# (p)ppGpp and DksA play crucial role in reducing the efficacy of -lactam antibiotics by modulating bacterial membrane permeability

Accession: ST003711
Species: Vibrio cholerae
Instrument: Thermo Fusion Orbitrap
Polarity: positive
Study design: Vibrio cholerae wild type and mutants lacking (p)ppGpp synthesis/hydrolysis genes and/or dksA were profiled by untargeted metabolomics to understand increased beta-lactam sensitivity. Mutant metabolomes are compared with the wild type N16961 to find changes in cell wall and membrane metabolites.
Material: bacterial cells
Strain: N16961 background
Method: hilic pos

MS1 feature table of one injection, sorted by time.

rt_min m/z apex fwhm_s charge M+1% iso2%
4.25 235.1904 7.2e3 85 - - -
4.25 927.3163 6.8e3 25 - - -
4.25 565.7998 6.7e3 18 - - -
4.25 805.7342 6.5e3 32 - - -
4.25 258.0738 6.5e3 9 - - -
4.25 197.8733 6.5e3 39 - - -
4.25 577.7791 6.1e3 16 - - -
4.25 125.0710 5.9e3 18 - - -
4.25 104.9924 5.9e3 46 - - -
4.28 429.9140 3.5e4 20 - - -
4.28 340.0074 2.5e4 20 - - -
4.28 189.0870 1.9e4 12 - - -
4.28 536.1655 1.8e4 76 - - -
4.28 259.1037 1.7e4 18 - - -
4.28 503.8465 1.6e4 21 - - -
4.28 355.1362 1.6e4 20 - - -
4.28 579.7765 1.4e4 20 - - -
4.28 271.8059 1.2e4 55 - - -
4.28 887.4548 8.7e3 41 - - -
4.28 903.4286 7.3e3 41 - - -
4.28 190.8234 6.5e3 14 - - -
4.28 113.0471 6.5e3 30 - - -
4.28 522.5974 5.7e3 35 - - -
4.28 905.4265 5.7e3 7 - - -
4.31 302.1459 2.3e4 20 - - -
4.31 563.8023 1.3e4 20 - - -
4.31 383.0003 1.2e4 20 - - -
4.31 822.6693 1.1e4 46 - - -
4.31 561.8052 9.4e3 16 - - -
4.31 862.5311 9.0e3 39 - - -
4.31 801.7399 8.8e3 48 - - -
4.31 241.0932 8.1e3 16 - - -
4.31 176.8753 6.5e3 30 - - -
4.31 491.8673 6.4e3 18 - - -
4.31 499.5955 6.1e3 14 - - -
4.31 284.8054 5.7e3 32 - - -
4.34 247.0939 1.8e4 96 - - -
4.34 681.4836 1.3e4 147 - - -
4.34 842.6378 1.2e4 39 - - -
4.34 269.0994 1.1e4 87 - - -
